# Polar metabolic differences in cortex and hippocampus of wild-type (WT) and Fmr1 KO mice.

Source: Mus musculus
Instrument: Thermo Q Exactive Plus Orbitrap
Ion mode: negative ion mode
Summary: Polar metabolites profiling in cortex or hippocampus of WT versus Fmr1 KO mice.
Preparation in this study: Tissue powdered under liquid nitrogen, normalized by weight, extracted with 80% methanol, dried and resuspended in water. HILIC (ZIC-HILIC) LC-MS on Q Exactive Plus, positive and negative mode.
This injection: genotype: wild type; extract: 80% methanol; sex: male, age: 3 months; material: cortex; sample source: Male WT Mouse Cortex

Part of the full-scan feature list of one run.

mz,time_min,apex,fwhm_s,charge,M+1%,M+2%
379.101,5.13,1.6e5,14,1,18,-
328.045,5.15,1.1e5,27,-,-,-
709.354,5.15,3.7e4,10,-,-,-
136.033,5.18,3.3e5,9,-,-,-
226.083,5.18,5.9e4,19,-,-,-
117.054,5.18,3.7e4,11,-,-,-
343.096,5.18,3.6e4,15,-,-,-
201.057,5.20,1.1e5,36,-,-,-
315.168,5.20,5.3e4,3,-,-,-
158.016,5.20,5.1e4,6,-,-,-
187.026,5.20,3.8e4,6,-,-,-
247.039,5.20,4.2e4,22,-,-,-
190.060,5.22,1.2e5,17,1,18,-
309.026,5.22,5.9e4,14,-,-,-
253.131,5.22,3.8e4,30,-,-,-
199.072,5.25,4.9e4,37,-,-,-
90.970,5.25,4.6e4,16,-,-,-
77.968,5.25,4.3e4,16,-,-,-
215.128,5.25,3.8e4,6,-,-,-
350.109,5.25,1.5e5,33,1,13,3
71.012,5.27,2.6e5,13,-,-,-
315.034,5.27,1.1e5,16,1,8,-
197.005,5.27,8.9e4,20,-,-,-
95.979,5.27,7.7e4,201,-,-,-
96.976,5.27,6.1e4,30,-,-,-
99.007,5.27,5.5e4,7,-,-,-
187.124,5.27,4.0e4,11,-,-,-
258.079,5.28,1.2e5,21,-,-,-
91.039,5.30,2.9e5,21,-,-,-
89.015,5.30,2.1e5,4,-,-,-
136.027,5.30,1.1e5,17,-,-,-
346.119,5.30,7.3e4,14,-,-,-
360.072,5.30,7.1e4,24,-,-,-
281.126,5.30,5.4e4,17,-,-,-
223.028,5.30,5.3e4,14,-,-,-
162.957,5.30,5.2e4,42,-,-,-
244.130,5.30,5.0e4,37,-,-,-
318.082,5.30,4.1e4,13,-,-,-
135.944,5.30,4.1e4,40,-,-,-
336.899,5.30,4.0e4,11,-,-,-
